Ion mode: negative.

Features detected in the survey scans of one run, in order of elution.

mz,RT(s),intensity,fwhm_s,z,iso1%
614.455,979,1.1e1,5,-,-
1121.842,980,7.2e1,4,1,52
873.669,980,4.8e1,6,-,-
929.689,980,2.9e1,4,-,-
954.601,980,1.5e1,6,-,-
669.522,980,6.7e1,5,-,-
485.289,980,4.2e1,7,-,-
1161.862,980,2.6e1,4,-,-
445.095,980,2.5e1,4,-,-
793.612,980,1.9e1,6,-,-
802.609,980,1.7e1,4,-,-
482.336,981,6.3e1,7,1,46
805.615,981,5.0e1,4,-,-
799.576,981,3.6e1,5,-,-
1239.883,981,1.9e1,5,-,-
628.457,981,5.1e1,4,-,-
636.257,981,4.9e1,3,-,-
438.352,981,3.5e1,2,-,-
890.714,981,3.4e1,5,-,-
1123.828,981,2.4e1,4,-,-
454.346,981,2.2e1,5,-,-
981.766,981,2.1e1,5,-,-
653.260,982,6.8e1,3,1,52
574.446,982,6.7e1,3,-,-
144.927,982,6.6e1,26,-,-
198.866,982,3.0e1,10,-,-
293.182,982,3.0e1,6,-,-
628.447,982,5.0e1,6,-,-
495.350,982,3.3e1,3,-,-
764.571,982,2.9e1,4,-,-
693.534,983,5.1e1,4,-,-
1063.800,983,3.8e1,4,1,59
740.396,983,3.4e1,4,-,-
805.635,983,4.3e1,4,-,-
919.674,983,2.3e1,3,-,-
1091.847,984,5.6e1,4,-,-
114.938,984,3.4e1,14,-,-
681.509,984,3.2e1,6,-,-
263.173,984,2.0e1,5,-,-
1033.755,984,6.8e1,4,-,-
1105.853,984,5.2e1,4,-,-
925.237,984,3.2e1,8,-,-
1077.798,984,2.6e1,2,-,-
806.615,984,2.3e1,4,-,-
1011.798,984,2.1e1,7,-,-
845.623,985,6.8e1,3,-,-
543.439,985,2.7e1,3,-,-
851.412,985,2.4e1,6,-,-
118.934,985,2.3e1,5,-,-
1197.870,985,1.5e1,3,-,-
783.427,985,5.6e1,9,-,-
874.687,985,4.8e1,10,-,-
453.332,985,4.0e1,4,-,-
1132.839,985,2.1e1,4,-,-
466.350,986,5.9e1,11,-,-
125.933,986,3.8e1,16,-,-
1065.788,986,3.0e1,4,-,-
1239.902,986,1.8e1,6,-,-
686.508,986,7.7e1,4,-,-
831.633,986,5.4e1,7,1,54
1049.781,986,3.7e1,5,-,-
716.494,986,1.8e1,4,-,-
693.544,987,4.8e1,7,-,-
184.869,987,3.9e1,15,-,-
438.341,987,3.6e1,3,-,-
859.584,987,3.2e1,6,-,-
763.575,987,3.1e1,10,-,-
1168.834,987,1.7e1,3,-,-
543.446,987,2.7e1,6,-,-
883.677,987,2.2e1,5,-,-
481.340,988,4.4e1,8,-,-
670.531,988,3.6e1,5,-,-
741.363,988,2.7e1,4,-,-
381.289,988,2.6e1,3,-,-
1122.865,988,4.8e1,2,-,-
485.294,988,4.3e1,11,-,-
467.338,988,3.7e1,5,-,-
577.447,988,2.2e1,7,-,-
1179.865,988,1.6e1,3,-,-
846.627,989,6.6e1,5,-,-
929.697,989,4.1e1,5,-,-
529.428,989,1.5e1,3,-,-
745.469,990,3.4e1,4,-,-
263.176,990,1.9e1,3,-,-
1187.817,990,1.8e1,5,-,-
508.373,990,1.3e1,3,-,-
1105.843,990,6.2e1,4,-,-
1148.864,990,3.0e1,10,-,-
216.854,990,2.5e1,11,-,-
1141.851,990,1.9e1,6,-,-
1034.766,991,6.7e1,11,-,-
134.899,991,4.2e1,21,-,-
1093.819,991,2.9e1,11,-,-
198.868,991,2.7e1,3,-,-
987.811,991,2.2e1,6,-,-
997.762,991,1.9e1,2,-,-
699.520,991,3.9e1,4,-,-
576.151,991,2.9e1,4,-,-
661.363,991,2.2e1,3,-,-
466.344,992,5.2e1,5,-,-
222.844,992,2.6e1,8,-,-
817.595,992,3.0e1,3,-,-
1163.842,992,2.8e1,6,-,-
900.694,992,2.7e1,4,-,-
409.275,992,2.5e1,4,-,-
1123.859,992,2.3e1,4,-,-
886.673,992,2.0e1,4,-,-
741.352,993,4.7e1,9,-,-
1035.763,993,3.9e1,3,-,-
833.613,993,2.6e1,6,-,-
293.183,993,2.6e1,8,-,-
1093.840,993,3.1e1,4,-,-
905.715,993,2.3e1,4,-,-
118.935,993,2.2e1,4,-,-
574.955,993,2.2e1,5,-,-
806.636,993,2.1e1,4,-,-
1177.764,993,1.7e1,3,-,-
523.350,994,5.0e1,6,-,-
656.519,994,3.1e1,5,-,-
909.676,994,2.7e1,5,-,-
102.935,994,2.5e1,10,-,-
861.583,994,1.8e1,5,-,-
713.212,994,1.6e1,2,-,-
1167.859,994,3.8e1,10,-,-
479.336,995,4.7e1,4,-,-
1046.760,995,3.4e1,3,-,-
742.368,995,2.3e1,5,-,-
1129.798,995,1.9e1,6,-,-
798.575,995,1.6e1,3,-,-
642.486,995,1.6e1,4,-,-
405.277,995,1.4e1,5,-,-
740.343,995,7.4e1,5,-,-
553.253,995,3.8e1,4,-,-
1137.850,995,2.9e1,6,-,-
931.660,995,2.5e1,3,-,-
1170.841,995,1.5e1,5,-,-
1234.776,995,1.2e1,5,-,-
497.355,995,1.1e1,6,-,-
125.930,996,4.1e1,8,-,-
485.286,996,3.9e1,10,-,-
1225.893,996,3.2e1,7,-,-
987.616,996,3.0e1,6,-,-
831.623,997,7.0e1,8,-,-
1063.799,997,7.0e1,11,-,-
1019.773,997,2.0e1,4,-,-
681.530,998,4.2e1,6,-,-
1077.784,998,3.3e1,5,-,-
1050.784,998,3.0e1,10,1,86
897.681,998,1.9e1,4,-,-
657.407,998,3.1e1,5,-,-
806.623,998,3.1e1,3,-,-
1093.858,999,4.8e1,4,-,-
904.694,999,4.6e1,4,-,-
745.453,999,3.9e1,8,-,-
495.330,999,5.5e1,15,-,-
930.684,999,3.7e1,3,-,-
1227.886,999,1.8e1,4,-,-
263.171,999,1.8e1,3,-,-
201.859,1000,2.9e1,6,-,-
760.598,1000,1.7e1,5,-,-
833.589,1001,2.3e1,4,-,-
1081.754,1001,2.1e1,5,-,-
182.992,1001,1.7e1,6,-,-
549.475,1001,3.5e1,6,-,-
616.374,1001,2.7e1,3,-,-
1145.842,1001,2.6e1,9,-,-
673.516,1001,2.2e1,3,-,-
698.513,1002,6.0e1,5,-,-
627.437,1002,4.5e1,4,-,-
932.706,1002,2.9e1,5,-,-
924.698,1002,2.7e1,5,-,-
907.688,1002,2.5e1,3,-,-
713.518,1002,4.4e1,3,-,-
1197.881,1002,3.9e1,2,-,-
925.696,1002,3.5e1,5,-,-
496.339,1002,2.3e1,6,-,-
761.629,1002,2.2e1,5,-,-
222.841,1002,1.9e1,9,-,-
693.540,1003,7.0e1,12,-,-
899.677,1003,6.7e1,7,-,-
681.521,1003,5.6e1,12,-,-
918.695,1003,5.6e1,8,-,-
1036.767,1003,4.9e1,7,-,-
656.515,1003,4.4e1,5,-,-
1065.801,1003,4.4e1,4,-,-
883.672,1003,3.5e1,5,-,-
760.549,1003,2.4e1,3,-,-
943.707,1003,5.1e1,7,-,-
1226.897,1003,3.9e1,10,-,-
1225.868,1003,3.9e1,3,-,-
114.939,1003,3.5e1,23,-,-
647.532,1003,3.3e1,8,-,-
843.627,1003,3.2e1,4,-,-
1047.789,1003,3.0e1,4,-,-
983.769,1003,2.9e1,5,-,-
1081.783,1003,2.6e1,4,-,-
123.903,1003,2.2e1,9,-,-
1101.837,1003,1.9e1,4,-,-
1049.783,1004,6.0e1,5,-,-
1162.853,1004,5.8e1,2,1,84
